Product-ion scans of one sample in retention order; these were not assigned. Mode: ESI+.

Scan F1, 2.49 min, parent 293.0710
mz,intensity
150.0926,5
215.0852,5
219.1151,5
254.1572,22
255.0805,5
274.0992,4
275.1035,8
276.0858,100
276.1244,7
276.1581,6
277.0897,21
278.1029,95
278.1299,5
279.1047,12

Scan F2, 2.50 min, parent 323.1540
mz,intensity
164.1087,17
190.1193,8
191.0817,43
210.1166,6
247.0278,76
248.0317,9
275.0222,100
276.0241,22
285.1024,24
294.0331,7
306.1645,5
307.1259,30
308.1080,18
323.1583,30

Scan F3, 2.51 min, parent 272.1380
mz,intensity
123.1175,64
168.0198,55
197.0692,66
202.0596,56
213.0935,50
230.0660,45
231.0987,47
232.1001,87
247.1045,45
253.0730,75
254.0894,100
255.0669,89
257.0490,60
258.0792,68

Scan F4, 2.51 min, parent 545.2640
mz,intensity
113.0624,100
149.0853,56
185.0955,55
229.9763,54
286.1545,59
300.1090,67
344.9838,64
374.1391,53
417.1118,61
430.1664,51
445.1794,87
505.1679,51
527.2009,65
529.1719,83

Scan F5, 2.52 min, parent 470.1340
mz,intensity
86.0974,28
135.0434,28
140.0714,20
200.1287,68
229.0649,28
256.0862,48
309.0888,18
365.1885,19
437.1963,54
452.1463,27
453.1677,90
454.1644,26
455.1093,24
455.2060,100

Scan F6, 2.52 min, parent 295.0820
mz,intensity
276.0870,7
278.1022,100
279.1055,15

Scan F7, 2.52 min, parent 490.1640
mz,intensity
200.1277,30
210.0578,16
254.0467,14
272.0588,14
309.0882,23
327.1709,11
365.1870,21
371.1609,22
453.1667,100
454.1696,31
455.1687,13
471.1758,30
472.1781,14
475.1181,12

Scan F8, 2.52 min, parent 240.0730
mz,intensity
140.1053,16
159.0251,7
163.0664,15
181.0831,8
196.0416,100
197.0470,11
198.0429,6
200.9861,8
207.0824,6
208.0590,7
222.1127,20
224.0379,65
225.0497,8
240.0694,84

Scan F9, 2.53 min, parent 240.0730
mz,intensity
140.1043,5
181.0760,7
191.0584,9
192.0630,4
196.0427,55
196.1327,4
197.0464,5
197.1280,3
198.1056,3
206.0806,12
222.1115,3
224.0387,38
225.0456,8
240.0690,100

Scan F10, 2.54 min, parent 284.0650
mz,intensity
129.0645,71
131.0746,52
144.0780,71
170.0592,78
202.1096,100
209.0927,46
211.1537,45
229.0620,86
238.1201,96
238.1414,52
241.1104,71
243.0761,54
268.9738,50
270.0744,67

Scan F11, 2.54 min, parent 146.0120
mz,intensity
91.0494,9
91.0573,13
117.0711,15
118.0638,100
118.0746,25
121.0332,11
128.0388,8
128.0521,32
144.0798,8

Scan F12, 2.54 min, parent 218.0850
mz,intensity
87.0425,4
135.0655,5
136.0622,24
141.0105,5
162.0780,100
180.0878,23
200.1293,12
201.0458,4
204.0868,24

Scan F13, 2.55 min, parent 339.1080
mz,intensity
122.0719,40
123.0769,7
130.0694,11
164.0927,100
165.0958,19
187.1092,7
190.0906,12
203.1296,7
234.1055,6
251.1267,8
294.1305,19
301.0723,7
311.1538,74
312.1578,15

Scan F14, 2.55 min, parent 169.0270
mz,intensity
96.9599,21
115.0533,20
127.0560,22
128.0588,34
128.9506,18
142.0665,100
143.0845,22
150.0566,25
151.0324,17
151.0452,15
151.0770,13
153.0527,15

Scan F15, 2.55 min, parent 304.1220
mz,intensity
146.0602,16
188.0700,100
189.0723,15
204.0293,8
205.0967,18
222.0385,11
232.0579,8
234.0742,8
250.0717,14
260.0557,8
278.0648,25
286.0343,10
288.0503,17
289.0332,11

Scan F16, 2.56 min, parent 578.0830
mz,intensity
100.0377,11
182.1160,35
200.1263,35
254.0531,15
447.0533,25
447.0735,13
448.0656,18
478.0826,15
532.0832,34
542.0666,17
559.0807,39
560.0826,100
561.0840,53
562.0934,18

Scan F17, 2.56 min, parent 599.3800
mz,intensity
102.0905,26
123.1161,9
159.0672,16
184.1668,8
216.1227,100
217.1255,8
298.1991,23
302.1967,28
385.2723,16
416.2290,15
467.3484,20
541.9733,18
542.9790,7
560.0796,9

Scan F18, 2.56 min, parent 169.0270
mz,intensity
94.0406,57
115.0609,26
126.0336,23
127.0520,24
128.0621,51
130.0066,33
141.0671,40
143.0786,32
151.0376,31
154.0685,100
155.0210,23
155.0904,46
156.0463,39
167.0712,82

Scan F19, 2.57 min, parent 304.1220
mz,intensity
83.0129,35
177.0536,32
188.0683,30
204.0326,33
205.0124,39
222.0396,38
222.0762,30
232.0619,31
250.0701,58
261.0377,33
278.0670,76
286.0338,51
288.0543,52
289.0354,100

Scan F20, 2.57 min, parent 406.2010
mz,intensity
86.0985,27
102.0570,55
164.1063,29
194.0858,100
196.0779,17
196.1324,20
238.0535,19
249.1585,17
270.0816,23
323.2011,28
357.1779,38
358.1758,23
390.2124,21
406.2006,29

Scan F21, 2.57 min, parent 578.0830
mz,intensity
182.1044,20
182.1194,23
200.1272,34
254.0464,19
256.0812,19
447.0550,46
448.0755,20
475.0548,45
532.0892,23
559.0773,38
560.0868,100
561.0909,57
562.0832,25
578.0903,42

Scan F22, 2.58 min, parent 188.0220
mz,intensity
116.0595,18
131.0924,23
135.0874,14
145.0012,20
146.0614,100
147.0677,27
148.0770,17
159.0074,15
159.0222,18
161.0631,33
163.0599,17
170.0621,22
171.0587,24
174.0576,30

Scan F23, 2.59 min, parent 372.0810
mz,intensity
70.0642,5
178.0886,6
243.0879,100
244.0869,5
259.1273,9
285.0935,7
334.9631,6
345.1103,5
353.2056,6
355.0714,7
355.1845,15
356.0791,6
357.1198,88
358.1178,14

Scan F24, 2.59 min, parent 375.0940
mz,intensity
216.0853,9
243.0875,100
244.0923,16
246.1364,7
285.0953,5
330.1662,5
334.9712,7
339.1085,5
345.1212,11
357.1201,49
358.1222,18
359.1257,6

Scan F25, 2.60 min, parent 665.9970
mz,intensity
279.1617,100
292.1163,38
299.0637,48
310.1178,64
362.0686,43
447.1182,70
448.2778,54
471.9966,44
508.0342,45
509.1805,43
529.8021,79
535.0739,41
538.4277,78
650.2402,82

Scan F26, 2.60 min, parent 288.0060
mz,intensity
164.0707,5
204.0309,11
215.0457,9
232.0614,9
243.1108,5
246.1669,6
247.0703,26
260.0539,5
272.0570,4
273.1235,100
274.1248,5

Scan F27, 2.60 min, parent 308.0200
mz,intensity
136.0611,5
204.1031,6
205.0150,4
232.0970,100
233.1003,15
250.1077,50
251.0757,5
251.1096,7
280.0587,5
289.0537,5
291.1339,9
292.1189,43
293.1198,6

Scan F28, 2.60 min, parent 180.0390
mz,intensity
97.9690,79
98.9627,48
100.9593,40
136.0218,34
138.0562,46
139.9889,64
140.0509,100
156.0797,28
162.0770,61
164.0153,85
165.0511,39
166.0491,29
167.0573,35
180.0388,22

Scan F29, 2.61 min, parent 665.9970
mz,intensity
146.0299,59
146.0599,91
166.0440,100
232.9987,63
258.0762,62
327.0622,96
422.1755,62
533.2975,60
586.1213,61
586.1965,56
620.2896,58
626.0485,59
626.1801,63
648.2292,72

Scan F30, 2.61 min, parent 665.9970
mz,intensity
238.0585,63
242.9730,65
261.1056,87
304.0435,66
312.9853,62
343.0780,66
355.1417,75
393.1236,64
519.1601,62
523.9889,100
535.2021,100
537.4276,71
648.1731,67
649.2159,86

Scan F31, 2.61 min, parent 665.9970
mz,intensity
135.0466,79
263.1433,85
279.1740,72
362.0265,100
413.1393,66
429.1289,65
460.0552,67
535.1970,65
567.0009,70
569.1160,66
607.1226,70
625.1740,69
631.1075,67
636.1754,66

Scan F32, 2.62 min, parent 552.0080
mz,intensity
169.1363,63
279.1338,55
380.0183,56
423.1767,85
434.1427,93
435.1504,49
450.0243,70
451.0137,58
467.0032,52
489.0226,44
489.9919,45
491.0259,88
522.0110,100
535.1394,48

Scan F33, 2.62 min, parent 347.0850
mz,intensity
226.0871,13
236.1127,10
241.0973,17
268.0981,14
269.0899,20
284.0881,13
285.0770,57
286.1019,11
287.1039,29
301.1193,27
302.1065,20
329.1113,12
330.0982,15
331.0810,100

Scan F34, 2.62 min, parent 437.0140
mz,intensity
266.0870,10
345.0315,28
346.0397,14
347.0487,100
348.0535,31
349.0636,74
350.0673,18
353.0383,11
367.0726,8
391.0373,98
392.0447,24
393.0511,32
405.1994,15
419.0325,12

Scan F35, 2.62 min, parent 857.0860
mz,intensity
466.9925,100
467.9873,16
507.0246,83
508.0303,19
523.0172,19
551.0080,85
551.0316,26
552.0203,32
554.0151,23
582.0076,27
609.9966,25
638.0043,52
638.9948,16
665.9915,20

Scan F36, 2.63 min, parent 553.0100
mz,intensity
86.0969,45
149.0589,39
169.1322,46
191.0761,40
197.1320,47
245.0741,44
265.1177,42
275.0519,55
324.1320,49
423.1763,100
513.1052,45
535.2247,41
537.1884,44
537.2347,51

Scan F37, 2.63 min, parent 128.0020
mz,intensity
68.0487,41
77.0408,56
82.0681,57
100.0328,30
101.0261,23
101.0371,100
102.0400,25
103.0548,21
104.0481,50
115.9635,19
119.0439,27

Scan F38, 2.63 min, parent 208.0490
mz,intensity
70.0665,25
138.0564,28
138.1250,76
154.0778,31
155.1562,40
167.0543,28
180.1019,85
183.1477,100
189.0578,33
190.0895,23
191.0351,26
192.0631,45
193.0752,44
194.1226,18

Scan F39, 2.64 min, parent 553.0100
mz,intensity
135.0437,39
169.1355,48
197.1276,100
245.1155,38
314.2085,63
352.0983,40
482.2150,49
491.1077,35
499.1960,42
535.2272,46
536.0677,66
537.0696,36
537.2062,46
538.1791,55

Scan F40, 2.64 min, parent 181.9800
mz,intensity
97.9694,56
98.9614,48
100.9560,30
113.9646,12
117.0339,11
139.9919,14
140.0502,100
141.0520,17
141.9580,24
141.9840,15
145.0258,22
166.0512,36
167.0588,42
168.1045,17

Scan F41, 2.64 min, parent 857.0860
mz,intensity
86.0960,39
136.0773,36
279.1743,82
421.0397,55
430.2802,32
443.5417,39
444.0536,32
507.0204,100
508.0190,34
572.0981,49
580.1843,49
741.1676,63
792.5576,65
817.2520,35

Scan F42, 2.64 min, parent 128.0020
mz,intensity
77.0406,53
87.0226,18
88.0173,32
91.0559,100
110.0342,36
112.0415,38
116.0545,17

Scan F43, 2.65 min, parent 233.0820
mz,intensity
173.1077,14
191.1174,4
192.1204,73
193.1243,8
215.1184,100
216.1204,17

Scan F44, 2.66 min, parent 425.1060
mz,intensity
120.0805,8
212.0586,30
219.1485,6
238.0533,9
279.1315,8
337.1560,13
341.1500,10
363.1358,7
381.1498,5
385.1630,100
386.1682,20
407.1235,23
408.1317,6
409.1457,6

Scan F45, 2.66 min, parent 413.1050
mz,intensity
202.1074,44
255.0781,13
281.1307,9
300.0563,8
323.1415,27
324.1588,9
325.1554,100
326.1601,19
367.1315,25
368.1317,8
369.1472,44
370.1363,8
371.1283,23
395.1248,15

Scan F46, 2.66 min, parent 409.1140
mz,intensity
199.1797,12
238.0532,58
239.0595,13
254.0492,15
310.0880,14
323.1481,17
325.1581,67
327.1781,19
363.1373,21
367.1339,26
369.1458,45
369.1845,100
370.1299,11
370.1900,26

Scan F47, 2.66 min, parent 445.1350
mz,intensity
100.0220,40
135.0450,91
146.0272,41
154.0861,26
170.0114,25
172.0420,49
186.0416,20
238.0526,40
306.1345,53
314.0712,18
391.1319,41
409.1417,100
413.1650,21
427.1537,96

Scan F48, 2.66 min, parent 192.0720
mz,intensity
109.9710,31
111.9662,16
112.9878,14
113.9627,43
131.9748,18
138.0666,100
146.0604,24
150.0515,17
153.0538,17
154.0102,17
167.1208,17
173.0551,24
177.0548,27
178.0514,27

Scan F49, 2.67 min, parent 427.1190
mz,intensity
120.0810,8
168.0699,6
212.0593,37
213.0634,4
218.1374,4
279.1330,8
297.1485,5
341.1522,19
343.1553,5
367.0331,4
385.1640,100
386.1666,23
387.1685,5
409.1457,4

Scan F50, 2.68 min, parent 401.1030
mz,intensity
199.0491,23
225.1081,15
241.0650,30
243.0783,100
244.0835,34
269.0954,18
286.0798,14
311.1393,66
313.1203,23
313.1605,52
355.1311,20
359.1233,45
361.0908,14
383.1302,21

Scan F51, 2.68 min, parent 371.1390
mz,intensity
113.0583,41
143.0427,66
213.1168,50
243.1312,42
257.1084,100
311.1057,49
312.0865,38
312.1397,63
325.1650,91
327.1873,48
329.0800,37
330.0862,51
353.1050,43
355.0709,49

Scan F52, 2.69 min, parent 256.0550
mz,intensity
165.0426,6
176.0330,4
178.0503,7
193.0743,17
204.0288,10
208.0959,100
209.0947,8
209.1052,8
214.0493,8
232.0623,5
238.0521,4
242.0439,4

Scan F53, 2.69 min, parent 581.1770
mz,intensity
262.0338,31
264.0439,30
305.0455,29
343.0846,39
346.0790,39
361.0946,100
362.0979,31
373.0950,49
391.1070,59
392.0960,29
395.0751,35
433.1122,83
434.1193,39
453.1293,34

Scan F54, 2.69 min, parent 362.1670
mz,intensity
70.0664,37
120.0800,22
169.1350,12
215.1387,100
233.0559,12
245.1312,12
246.1251,8
263.1388,82
264.1407,24
320.0633,10
322.0508,13
323.0384,9
332.1107,13
345.1998,7

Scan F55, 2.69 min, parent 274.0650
mz,intensity
166.0513,22
194.0434,19
204.0288,41
208.0973,100
222.0396,20
222.0751,49
227.0706,78
228.0706,18
232.0602,26
236.0397,11
250.0704,38
256.1012,52
256.1319,18
260.0525,33

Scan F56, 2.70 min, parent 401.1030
mz,intensity
165.0533,19
208.1355,16
224.1039,14
228.1023,14
243.0670,24
292.1208,17
298.0772,18
359.0365,19
361.0956,100
362.0877,19
362.1017,30
365.1668,21
382.1468,16
383.1781,15

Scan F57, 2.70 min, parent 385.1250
mz,intensity
72.0835,15
227.0649,20
227.0750,28
273.0760,28
273.1454,39
274.1429,11
318.0945,13
341.0985,12
343.0843,19
344.0717,18
348.0336,27
354.0962,100
355.0953,18
370.0956,13

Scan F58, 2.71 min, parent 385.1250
mz,intensity
97.0535,8
202.0524,9
203.0538,9
227.0677,24
273.0746,22
273.1446,31
274.1495,9
295.0688,16
296.0826,12
308.0941,7
341.0989,9
341.1147,9
354.0958,100
355.0943,17

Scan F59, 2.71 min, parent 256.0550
mz,intensity
176.0339,22
183.0330,8
186.0605,7
195.0775,8
198.0872,8
204.0282,100
206.0247,7
208.0952,10
214.0513,16
229.0940,7
232.0619,24
239.1420,7
242.0437,9
256.0582,8

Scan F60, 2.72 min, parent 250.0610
mz,intensity
166.0499,7
194.0440,4
204.0274,5
222.0383,6
232.0969,100
233.1000,12
234.1101,7

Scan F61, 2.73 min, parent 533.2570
mz,intensity
379.0829,40
391.0784,28
397.0935,32
409.0920,58
427.1016,45
433.0878,49
445.0912,20
451.0998,62
463.1038,33
469.1080,45
481.1116,100
482.1167,27
499.1208,54
533.2625,90

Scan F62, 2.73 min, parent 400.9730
mz,intensity
113.0608,29
121.0638,35
158.0825,62
159.0921,29
175.1090,32
191.1154,31
199.1832,29
243.0862,51
303.0651,32
311.0541,50
341.1191,52
359.0335,32
383.1295,100
385.1130,33

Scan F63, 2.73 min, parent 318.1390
mz,intensity
86.0964,5
146.0591,18
188.0708,100
189.0727,10
205.0971,20

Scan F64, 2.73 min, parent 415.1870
mz,intensity
113.0583,4
243.0798,8
243.0925,14
283.0600,13
337.0684,20
354.0989,7
367.0779,4
376.0236,6
377.1452,85
380.0924,6
383.1306,8
397.0941,5
401.1440,100
415.1907,5

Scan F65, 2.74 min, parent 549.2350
mz,intensity
86.0947,23
136.0746,100
145.0623,34
249.1621,74
258.1458,32
277.1529,25
376.1317,22
439.2219,28
449.2141,24
496.2544,26
504.1043,22
505.1635,22
531.0597,22
532.1697,24

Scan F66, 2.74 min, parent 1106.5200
mz,intensity
86.1002,29
137.0225,12
201.1219,16
231.0658,11
302.0538,13
397.2125,12
444.5204,12
461.1364,11
546.1114,14
580.1780,100
580.2203,11
581.1969,34
582.1901,15
720.1461,11

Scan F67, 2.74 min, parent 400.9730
mz,intensity
86.0956,53
140.0707,100
152.0681,55
158.0841,63
167.0256,57
225.0816,59
243.0889,50
323.1279,49
337.2284,40
341.1181,52
382.0910,54
383.1328,81
383.1509,61
384.1378,82

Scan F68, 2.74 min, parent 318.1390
mz,intensity
146.0617,34
158.1554,11
188.0706,100
189.0749,17
205.0964,18
216.1051,9
260.0619,9
276.0892,12
278.0082,8
279.0815,20
279.1040,17
299.1034,10
300.0843,11
301.1298,9

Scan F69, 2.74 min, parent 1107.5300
mz,intensity
86.0964,31
166.0875,14
198.9753,14
258.0439,13
279.1717,24
315.1105,18
382.0354,13
486.3304,13
527.1205,34
580.1825,100
581.1939,41
614.6337,14
749.0944,15
868.0908,20

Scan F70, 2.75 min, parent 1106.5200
mz,intensity
203.0415,28
227.1832,29
229.1628,29
279.1420,28
457.1108,26
502.1923,29
525.1722,51
540.0248,48
569.1855,28
580.0799,26
580.1880,100
599.1821,80
661.9697,28
757.0474,42

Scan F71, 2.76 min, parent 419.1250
mz,intensity
194.0846,5
243.0879,26
359.1353,7
377.1459,38
378.1496,7
383.1354,24
384.1378,6
401.1465,100
402.1485,22
403.1527,4

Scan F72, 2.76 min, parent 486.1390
mz,intensity
354.1197,100
355.1222,22

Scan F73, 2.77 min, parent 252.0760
mz,intensity
233.1001,7
234.1130,100
235.1157,14

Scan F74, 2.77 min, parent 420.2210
mz,intensity
194.0847,4
243.0877,38
244.0907,7
359.1346,11
377.1454,45
378.1480,13
383.1353,26
384.1375,10
401.1458,100
402.1485,38
403.1515,7

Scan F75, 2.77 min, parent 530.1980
mz,intensity
86.1001,29
135.0464,60
245.0965,65
271.1120,74
274.1124,30
292.1158,32
337.1193,26
385.1456,98
386.1446,40
416.1313,41
494.1964,57
512.2080,100
513.2009,29
514.2026,38

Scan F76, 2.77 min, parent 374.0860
mz,intensity
86.0957,5
142.0496,8
193.0850,7
243.0886,100
244.0973,6
263.0556,6
302.0977,7
312.0933,5
316.0810,7
328.1184,11
330.0990,16
332.9948,5
359.1268,16
359.1934,5

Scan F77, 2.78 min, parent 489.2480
mz,intensity
70.0666,33
86.0958,30
136.0761,50
137.0600,100
229.1537,47
230.1580,22
233.1291,47
244.1168,25
258.1365,91
276.1451,34
326.2097,24
327.1224,92
357.1317,97
358.1340,30

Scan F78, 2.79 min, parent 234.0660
mz,intensity
162.0942,30
190.0506,60
190.0851,100
191.0400,26
192.0834,15
193.0503,16
195.0892,16
205.0693,31
206.1178,24
207.0667,78
208.0641,33
216.1025,23
219.0275,42
219.0752,18

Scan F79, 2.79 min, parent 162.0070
mz,intensity
116.0503,12
120.0442,11
144.0451,100
145.0475,12

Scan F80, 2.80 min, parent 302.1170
mz,intensity
179.1080,19
189.0901,33
196.1355,50
214.1542,20
217.0201,21
218.0274,99
220.1310,25
222.0404,59
238.1421,100
239.1458,25
262.1036,21
265.0548,20
284.0938,28
284.1505,33

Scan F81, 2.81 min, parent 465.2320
mz,intensity
175.0091,10
190.0314,19
216.0298,12
217.0205,25
218.0272,100
220.0454,7
233.0366,7
263.0237,14
279.1342,6
379.1148,11
381.1261,30
383.1033,18
427.0975,12
465.2272,57

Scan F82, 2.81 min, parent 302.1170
mz,intensity
217.0185,48
218.0249,100
219.0217,10
220.0036,8
220.0406,11
222.0393,12
238.1436,12
238.1821,9
258.1205,8
263.0194,12
264.0326,12
284.0913,15
284.1473,8
288.0520,11

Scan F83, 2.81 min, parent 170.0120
mz,intensity
96.9660,18
103.0569,35
117.0687,25
125.0677,18
126.0371,18
128.0598,28
128.9484,32
130.0637,34
133.0122,20
140.0436,18
141.0601,27
142.0646,100
144.0823,30
154.0639,24

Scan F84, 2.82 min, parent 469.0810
mz,intensity
135.0443,11
175.0079,9
190.0309,24
217.0185,19
218.0262,100
219.0295,11
220.0417,10
229.0637,11
263.0208,7
311.1068,10
381.1264,19
383.1055,11
427.0953,12
452.1497,10

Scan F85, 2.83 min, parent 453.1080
mz,intensity
175.0437,13
202.0546,56
219.1148,23
229.0548,11
280.1006,12
293.1901,11
295.0731,48
365.1147,14
408.1500,19
411.1214,20
435.1357,14
436.1394,100
437.1418,51
438.1525,10

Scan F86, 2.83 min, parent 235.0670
mz,intensity
130.0639,59
163.0746,32
190.0534,100
193.0499,50
195.0830,66
195.0970,39
205.0480,31
206.0837,42
207.0677,38
218.0260,48
218.0459,46
218.1093,41
219.0308,56
219.0583,62

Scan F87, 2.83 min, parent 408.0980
mz,intensity
120.0830,15
136.0755,27
150.0568,12
151.0628,25
157.1339,10
234.0783,15
238.0491,20
255.1682,17
349.1207,16
350.1314,13
369.2266,100
370.2266,16
376.1532,11
378.1422,12

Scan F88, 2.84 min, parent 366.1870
mz,intensity
86.0949,42
128.1077,41
173.1295,100
253.1532,62
265.0877,95
284.0454,27
284.0619,23
296.0989,23
324.1532,27
325.0879,63
333.0897,29
340.1146,28
348.1464,25
351.1016,39

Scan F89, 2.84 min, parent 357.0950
mz,intensity
137.0599,100
159.0656,39
203.0728,30
215.0232,37
216.1202,36
241.0771,28
243.1723,58
263.1402,44
271.1623,26
327.1198,62
328.1257,27
341.0981,27
342.0984,53
357.0955,30

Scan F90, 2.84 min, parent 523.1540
mz,intensity
70.0650,52
86.0969,66
113.0550,45
133.0999,44
135.0446,82
140.0785,43
180.0911,43
263.1356,100
263.1771,59
279.1370,44
483.1280,43
506.1488,45
507.1305,51
508.1380,50

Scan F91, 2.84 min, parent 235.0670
mz,intensity
150.0544,49
170.1184,46
176.1225,46
178.0838,66
190.0448,65
193.1323,71
195.0922,54
207.0649,100
217.0633,80
218.0372,49
218.0495,63
218.1402,56
220.0476,64
220.0704,79

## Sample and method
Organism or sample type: Lecanicillium psalliotae
Acquired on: Xevo TQ MS
This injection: medium: oats; strain: H35
Dataset: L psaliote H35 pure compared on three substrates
